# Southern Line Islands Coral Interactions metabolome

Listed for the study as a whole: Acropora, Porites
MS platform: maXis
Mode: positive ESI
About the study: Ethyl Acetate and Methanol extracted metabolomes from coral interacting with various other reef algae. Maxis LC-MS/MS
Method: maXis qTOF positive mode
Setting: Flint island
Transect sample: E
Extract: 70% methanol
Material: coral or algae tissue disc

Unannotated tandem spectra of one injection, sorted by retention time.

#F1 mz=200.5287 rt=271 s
mz,intensity
91.896,38
106.992,85
116.929,37
117.934,45
119.073,38
120.955,33
122.946,36
130.006,28
131.971,42
132.966,33
134.937,37
135.945,35
137.098,51
138.962,33
140.139,90
140.954,38
148.077,40
150.103,42
156.965,63
157.961,38
158.967,100
166.963,27
168.962,38
171.098,34
171.126,62
174.971,34
175.973,51
176.965,37
191.883,32
192.955,38
193.120,43
194.992,27

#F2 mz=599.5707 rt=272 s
mz,intensity
98.976,78
162.940,65
222.150,71
323.125,73
325.164,51
351.921,57
416.241,59
436.164,49
441.865,73
460.414,76
464.218,78
486.755,84
504.250,39
515.341,61
525.794,47
532.281,84
538.194,43
541.245,20
563.185,45
584.299,63
597.361,100

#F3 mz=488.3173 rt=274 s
mz,intensity
123.066,79
194.865,45
201.047,56
209.010,24
220.927,71
244.044,77
267.123,58
291.887,31
306.759,87
333.875,52
338.286,55
338.894,53
342.885,63
350.873,63
365.945,95
367.359,79
384.862,37
386.907,50
390.415,65
392.818,26
396.162,55
410.855,44
413.267,69
413.797,55
414.275,45
428.855,74
433.223,60
436.793,52
437.246,45
446.889,58
447.852,45
453.349,48
470.288,100
471.283,71
474.035,35
474.803,29

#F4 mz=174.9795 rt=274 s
mz,intensity
91.051,5
92.904,19
106.956,27
120.953,17
121.069,17
124.004,17
134.940,16
136.940,19
138.954,39
139.012,6
139.035,4
140.952,21
144.998,20
152.953,15
156.962,100
158.975,9
174.981,24

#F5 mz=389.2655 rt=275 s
mz,intensity
129.063,47
134.033,43
149.019,100
155.043,48
156.080,35
193.057,37
203.147,50
221.089,31
241.084,38
243.063,49
243.091,32
256.892,43
273.159,38
280.114,51
282.889,35
283.904,51
287.163,40
288.909,65
289.160,33
295.849,47
296.143,35
298.893,39
304.945,37
306.250,46
310.146,40
314.839,41
318.825,37
318.871,46
318.914,35
320.839,62
329.178,39
336.919,35
360.369,43
364.914,35
368.454,36
371.130,32

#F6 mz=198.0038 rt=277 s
mz,intensity
46.929,26
106.993,35
107.045,30
116.933,24
119.087,25
120.958,47
122.949,29
129.039,16
134.939,31
136.975,31
138.952,67
139.952,22
140.960,44
153.120,16
156.961,100
157.161,8
158.973,32
166.961,23
168.968,31
169.071,24
173.004,37
174.970,75
176.974,15
178.128,21
179.064,35
194.995,28

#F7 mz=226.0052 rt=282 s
mz,intensity
56.899,32
96.939,54
97.994,24
101.950,36
104.946,24
109.099,26
114.952,53
118.969,19
120.952,69
127.969,32
132.952,20
134.940,28
138.966,45
139.000,27
148.942,32
155.958,15
156.976,100
157.124,22
161.930,33
166.964,49
169.957,29
174.984,62
178.907,39
179.055,23
184.968,52
192.883,23
196.923,29
215.949,29

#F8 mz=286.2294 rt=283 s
mz,intensity
69.093,27
97.133,34
113.042,21
133.066,35
133.099,33
133.904,29
134.099,26
141.091,28
145.036,34
150.094,54
154.067,35
154.988,22
157.106,28
183.111,32
184.112,100
185.120,65
185.139,30
187.132,17
194.870,20
202.138,29
210.965,5
215.125,24
216.953,26
217.857,28
220.959,30
223.150,37
229.947,40
240.183,35
242.938,26
245.935,24
252.957,12
261.914,29
266.209,9
267.145,25
268.197,36
284.189,24

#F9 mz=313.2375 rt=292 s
mz,intensity
107.086,25
113.066,22
140.077,21
152.056,23
165.066,23
167.087,21
183.106,25
184.111,42
186.075,23
186.129,20
186.923,24
188.907,28
195.905,31
197.110,22
198.124,43
205.908,21
212.150,21
213.145,26
224.008,26
227.103,20
228.117,21
229.134,20
231.993,22
235.850,22
238.901,20
240.177,20
251.905,23
254.173,23
260.895,26
268.205,100
269.204,49
276.839,26
294.686,30
294.918,21
296.184,23
311.244,21

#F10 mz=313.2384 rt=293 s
mz,intensity
119.082,32
121.093,36
132.081,35
143.072,31
145.034,40
145.101,35
149.057,31
183.028,34
184.108,65
185.117,40
186.007,34
196.108,33
197.065,42
198.120,28
199.130,73
212.098,27
212.924,37
213.139,29
215.908,40
224.145,31
224.911,30
226.155,37
227.942,30
238.163,31
241.182,27
242.148,30
242.926,34
250.923,40
251.115,30
267.221,33
268.210,100
278.298,32
278.916,33
294.929,34
295.212,29
298.174,30

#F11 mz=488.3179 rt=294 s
mz,intensity
151.078,44
179.069,45
185.110,41
213.110,39
222.981,53
229.097,43
263.127,35
265.159,47
293.225,37
330.878,35
337.894,41
339.961,40
347.845,45
362.939,35
368.377,42
368.886,60
372.023,36
373.868,55
374.812,38
379.140,45
391.068,39
391.276,35
395.259,42
399.377,52
400.870,35
410.840,47
412.841,43
413.264,100
414.263,37
426.858,41
428.871,39
433.869,43
447.342,36
464.871,39
470.287,45
485.785,50

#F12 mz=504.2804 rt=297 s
mz,intensity
99.986,65
111.114,78
173.119,67
179.011,42
181.118,53
188.819,58
193.995,77
225.147,47
237.178,100
263.175,62
279.155,70
295.106,68
295.184,65
358.900,37
397.974,75
418.811,15
419.072,50
422.907,93
425.070,55
432.878,33
437.241,52
447.729,27
457.276,43
458.060,87
486.245,57
498.243,23

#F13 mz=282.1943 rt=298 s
mz,intensity
60.936,44
111.058,46
111.972,15
116.001,19
123.121,53
131.955,38
138.981,46
142.017,45
147.138,9
154.085,41
155.067,23
171.114,39
172.120,46
174.902,27
175.147,33
184.113,100
185.028,41
185.115,35
191.950,32
198.936,35
210.125,39
212.140,47
219.907,18
224.145,44
225.933,29
234.949,48
236.146,28
239.935,34
245.062,29
252.919,43
254.200,53
270.897,10
278.178,27

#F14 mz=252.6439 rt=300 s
mz,intensity
105.068,34
116.001,38
123.044,39
133.100,37
136.838,41
145.009,48
146.104,41
154.965,33
158.927,40
159.105,34
161.133,37
163.074,47
168.089,41
173.053,49
182.097,47
190.139,38
198.938,47
203.110,36
206.116,34
207.920,35
208.067,33
213.930,54
216.941,50
218.929,40
221.924,35
223.100,40
230.933,42
234.951,100
235.951,40
240.139,44
250.122,36

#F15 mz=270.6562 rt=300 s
mz,intensity
109.103,38
138.995,37
140.100,47
157.928,38
174.079,47
178.014,37
179.096,39
182.922,39
184.122,47
188.155,36
211.104,35
214.119,35
226.128,44
227.173,36
230.930,39
231.293,37
235.125,91
238.132,48
244.131,100
244.946,43
248.984,42
253.131,37
254.217,53
262.146,47
268.230,39

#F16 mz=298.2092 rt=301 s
mz,intensity
98.986,26
141.070,21
145.045,16
145.101,34
147.066,14
152.036,20
155.067,30
157.096,24
161.927,23
173.892,36
184.112,100
186.126,22
196.130,39
201.098,30
202.155,33
210.895,30
213.127,34
214.915,25
215.122,33
227.179,25
227.891,34
235.929,24
246.131,48
248.943,8
253.163,32
254.215,28
254.904,30
255.152,34
255.897,25
256.015,14
256.180,33
261.116,29
280.206,28
282.179,25
284.138,31
290.128,29

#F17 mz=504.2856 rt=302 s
mz,intensity
117.996,100
149.030,80
203.138,61
212.137,79
267.084,77
271.129,46
276.954,46
296.866,52
304.927,86
324.120,66
327.083,54
328.864,66
335.936,75
338.220,68
341.246,55
348.918,79
354.030,66
355.230,52
375.340,96
390.151,73
392.450,68
393.895,73
395.128,73
396.011,52
402.114,66
406.910,68
410.830,79
428.516,89
437.146,66
444.534,59
444.845,50
458.546,77
458.793,66
468.237,48
485.162,82
486.263,48

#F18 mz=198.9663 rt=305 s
mz,intensity
95.082,20
98.002,26
101.946,29
103.030,36
107.005,53
120.947,37
121.084,12
122.952,37
124.030,25
130.963,33
134.946,38
136.889,28
137.094,33
138.951,35
139.944,28
140.959,32
150.023,29
156.974,36
158.967,65
168.970,25
172.016,36
172.110,28
174.970,100
174.988,24
174.993,46
192.985,41

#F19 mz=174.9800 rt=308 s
mz,intensity
91.056,45
106.995,39
107.082,30
116.978,34
120.935,23
125.019,23
128.957,34
130.008,34
133.071,28
133.938,32
133.977,90
138.950,100
140.959,80
154.966,28
156.969,33
161.009,40
163.970,40
171.088,35
173.117,37

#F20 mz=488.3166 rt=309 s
mz,intensity
157.099,24
182.060,23
199.150,26
209.142,25
211.151,23
213.165,26
214.070,26
227.141,21
227.171,24
228.147,24
265.143,28
295.240,24
332.059,21
337.256,23
337.306,26
349.976,38
358.856,29
364.021,29
378.726,28
394.840,21
396.254,22
412.271,25
413.081,21
413.262,99
413.833,29
415.293,23
424.838,25
429.911,21
435.255,21
446.871,51
454.256,50
455.228,21
458.994,24
466.023,21
470.294,100
472.274,31

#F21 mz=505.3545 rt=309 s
mz,intensity
104.104,89
115.090,48
153.069,59
159.079,44
173.054,70
183.001,52
185.113,76
223.086,59
255.914,69
277.177,46
279.176,63
335.087,98
342.421,81
344.287,57
370.827,54
390.333,67
399.831,72
421.031,80
429.288,31
447.292,50
448.227,72
448.855,43
456.350,91
457.980,57
460.330,48
486.251,56
502.309,35
502.519,74
503.526,100

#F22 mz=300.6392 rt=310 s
mz,intensity
109.094,80
113.070,56
135.051,58
136.073,81
138.124,70
146.974,59
155.030,70
159.083,63
190.109,67
195.101,67
197.099,86
202.079,64
204.905,55
206.122,100
209.134,63
213.127,61
224.139,56
225.165,67
231.081,53
239.116,53
245.143,70
253.138,72
254.194,59
255.147,66
256.178,59
260.921,59
262.140,70
279.232,64
285.089,58

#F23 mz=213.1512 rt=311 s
mz,intensity
111.010,36
113.093,33
118.987,35
129.070,38
129.161,12
132.061,27
132.911,7
142.982,17
152.983,31
154.065,32
156.080,29
161.085,9
167.079,30
171.046,35
171.106,100
172.112,62
180.094,12
201.166,27
203.885,17
207.081,39
211.153,41

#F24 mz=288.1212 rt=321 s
mz,intensity
100.038,7
130.062,24
131.958,23
134.944,33
140.105,25
145.062,19
145.122,100
145.141,21
150.089,25
154.941,32
168.991,35
177.985,22
183.071,74
184.114,29
187.026,10
188.079,24
190.942,17
201.081,47
202.079,23
209.087,24
219.086,62
232.936,19
234.952,34
236.149,15
236.948,8
237.100,71
238.101,20
241.093,27
244.934,23
247.076,25
251.100,29
254.889,19
267.078,22
270.209,27

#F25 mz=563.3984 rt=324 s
mz,intensity
184.071,75
221.172,73
223.177,61
226.933,84
231.135,59
250.176,53
252.154,73
280.187,82
289.071,67
290.135,65
302.939,78
329.163,43
337.193,100
345.129,63
347.270,59
358.237,43
364.993,75
376.030,47
378.682,75
378.756,43
389.149,78
396.169,67
399.361,57
418.087,75
422.203,65
425.999,61
426.915,45
437.254,59
445.790,80
452.818,80
455.860,75
456.226,80
464.901,55
468.866,65
474.191,69
533.108,80

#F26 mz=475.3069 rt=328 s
mz,intensity
157.099,55
179.073,48
192.060,63
216.128,60
247.934,62
247.978,48
250.174,92
251.173,75
255.984,60
257.141,63
261.146,48
264.233,51
272.866,45
276.197,83
290.092,55
297.165,71
307.055,42
314.882,45
317.054,54
320.156,58
335.386,75
343.051,43
346.977,97
356.316,91
369.127,58
372.834,71
387.115,43
390.188,74
406.040,52
417.286,45
429.277,100
431.229,57
440.934,46
458.918,74
461.685,74
472.295,43

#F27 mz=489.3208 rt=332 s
mz,intensity
122.070,61
175.057,54
193.162,62
208.102,55
211.136,49
212.912,43
220.959,63
232.029,55
262.173,41
266.893,49
296.860,42
299.823,58
308.910,45
309.179,57
319.903,46
325.200,43
332.865,47
338.869,43
339.914,54
346.892,46
350.877,43
357.124,61
368.886,53
369.900,64
371.233,49
375.047,41
383.170,55
392.826,57
392.877,49
394.030,57
396.832,53
409.130,53
412.842,50
428.855,67
429.849,53
448.864,100

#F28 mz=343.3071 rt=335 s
mz,intensity
48.961,5
57.000,5
76.918,7
97.106,6
109.097,10
110.104,5
123.112,6
131.084,5
135.102,5
149.137,6
152.007,6
154.973,5
156.088,7
157.111,5
179.056,5
183.176,12
184.185,9
195.989,7
200.033,6
218.822,6
222.999,6
233.125,5
233.895,7
239.772,5
240.019,5
240.149,6
240.230,100
241.233,27
241.981,5
242.234,5
253.902,6
260.921,7
266.116,6
301.905,7
313.266,7
314.903,7

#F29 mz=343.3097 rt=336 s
mz,intensity
68.994,10
113.133,14
121.034,15
126.971,13
183.173,14
206.911,17
218.207,10
240.090,5
240.231,100
241.009,12
241.231,13
243.087,14
249.120,23
258.889,11
265.068,9
268.896,20
269.131,8
277.157,11
284.273,20
299.189,13
323.032,4

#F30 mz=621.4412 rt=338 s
mz,intensity
116.918,55
133.087,66
171.022,100
171.147,21
184.076,26
213.080,96
307.030,30
365.137,36
367.129,51
370.784,64
382.838,47
410.882,70
437.328,34
442.103,57
450.229,53
499.256,79
509.766,32
574.811,85
575.098,70
584.857,72
605.301,85
616.320,23
616.557,53
618.268,55
619.372,60

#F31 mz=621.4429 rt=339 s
mz,intensity
225.111,73
235.125,100
260.811,77
267.002,79
269.833,56
292.911,62
321.206,23
335.287,58
342.851,52
368.874,62
369.868,81
390.204,10
399.241,69
403.008,71
412.194,21
414.796,54
433.433,65
438.169,63
446.815,50
461.097,25
464.081,62
474.255,73
480.495,98
508.060,67
521.008,54
536.809,52
552.298,65
559.148,19
567.320,42
581.751,44
584.313,58
619.204,69
619.273,15
619.541,21

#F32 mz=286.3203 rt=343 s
mz,intensity
72.093,29
103.075,27
106.083,100
124.981,21
126.980,31
142.079,26
167.048,34
174.137,26
177.916,32
178.094,22
179.072,50
179.118,35
183.074,22
185.801,13
191.013,20
198.931,29
201.077,30
208.895,41
211.165,27
212.912,33
216.904,43
216.939,30
222.904,30
225.919,50
226.251,20
226.940,19
230.942,29
234.912,35
237.098,23
240.133,12
240.182,27
251.128,32
263.144,30
271.290,29
284.229,30
284.260,30

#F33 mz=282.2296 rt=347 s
mz,intensity
109.097,47
121.084,57
125.099,45
127.944,45
156.884,53
171.104,58
172.099,66
175.047,52
182.093,44
183.101,39
184.109,40
187.160,29
189.197,23
192.911,40
197.123,100
202.951,17
204.907,17
206.935,38
209.119,38
210.127,52
211.113,49
211.926,49
214.953,34
215.096,35
225.892,75
226.113,40
233.940,56
244.934,45
251.987,58
257.077,47
257.936,62
267.143,58
268.981,45
269.922,39

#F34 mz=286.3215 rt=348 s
mz,intensity
99.079,71
102.091,54
106.086,89
113.025,48
115.055,89
115.943,96
117.071,64
132.079,54
149.911,59
153.059,77
166.966,61
168.019,61
183.071,55
183.106,79
185.123,66
198.103,73
198.925,45
201.951,34
204.889,70
215.119,57
216.936,43
219.087,46
224.204,41
226.922,84
230.854,84
234.936,77
237.104,38
238.019,100
239.147,80
240.901,70
244.259,54
268.207,59
270.281,71
271.940,70
284.212,55

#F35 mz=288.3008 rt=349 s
mz,intensity
48.995,31
102.093,66
106.084,90
119.084,45
123.081,23
140.100,47
141.815,7
158.905,34
163.003,12
166.999,47
167.040,40
167.109,58
183.073,92
184.114,46
185.117,54
186.094,63
201.086,51
216.944,100
218.951,48
219.084,66
222.904,39
226.250,54
244.255,52
244.784,7
248.915,51
250.232,35
270.276,55
271.276,28
271.755,13
272.284,37
273.961,69
286.264,53

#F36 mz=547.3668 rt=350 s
mz,intensity
135.048,55
164.917,58
221.067,83
262.120,72
271.067,70
277.087,57
277.133,81
305.247,74
319.140,87
319.183,62
325.224,66
330.938,74
365.422,81
366.999,75
368.121,75
373.444,74
389.856,74
395.476,74
411.112,70
419.316,72
421.115,68
421.189,98
425.748,66
433.885,77
439.191,57
445.092,57
450.749,77
451.125,60
467.771,87
468.822,85
486.772,68
491.804,55
496.059,70
498.834,100
533.333,72
545.318,57

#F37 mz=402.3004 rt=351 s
mz,intensity
98.134,30
115.094,32
143.091,40
159.101,28
164.912,33
174.070,43
174.089,38
177.006,46
198.117,37
200.951,35
208.164,43
212.950,48
230.137,94
231.137,31
232.017,35
234.933,36
237.107,40
244.196,38
249.072,27
261.042,30
272.829,36
283.166,34
286.200,100
287.192,36
289.156,30
293.160,30
299.919,51
303.122,33
315.888,30
317.869,48
319.866,50
323.232,39
340.331,40
342.266,29
353.151,45
358.139,28

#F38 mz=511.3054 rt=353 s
mz,intensity
137.145,67
142.060,67
179.096,88
206.972,59
216.022,73
217.106,47
233.088,71
240.201,84
265.107,98
268.211,82
273.162,57
285.109,80
288.926,90
289.153,90
298.882,78
302.081,67
305.153,65
321.910,90
334.861,67
341.066,43
348.186,86
353.929,76
354.214,82
373.160,82
424.222,78
437.187,69
446.357,69
448.205,69
449.234,43
495.183,65
496.535,55
498.217,69
506.496,76
508.549,96
509.206,49
509.537,100

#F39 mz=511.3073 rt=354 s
mz,intensity
97.104,36
159.111,27
205.003,48
215.005,38
231.084,29
244.259,35
256.270,29
262.114,29
263.111,34
279.148,36
292.129,36
294.867,31
307.135,39
319.956,25
321.050,47
358.874,47
382.858,33
388.851,38
389.373,48
389.845,35
397.974,44
404.765,42
414.821,33
414.882,32
416.814,27
430.815,31
442.866,30
455.227,26
463.811,31
471.283,31
485.088,27
508.240,38
508.549,100
508.828,28
509.282,31
509.538,98

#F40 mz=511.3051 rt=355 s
mz,intensity
130.892,35
164.075,44
181.081,52
185.129,40
201.008,38
223.121,45
231.132,37
233.116,41
237.117,33
258.134,41
260.124,44
263.137,30
267.123,46
267.159,41
277.167,35
279.162,36
281.177,32
294.276,30
301.171,60
313.206,39
321.000,47
325.175,39
349.201,50
369.069,45
371.079,43
371.202,45
395.069,38
400.906,53
406.171,36
411.871,41
413.221,39
462.847,52
475.257,44
479.349,43
508.540,35
509.545,100
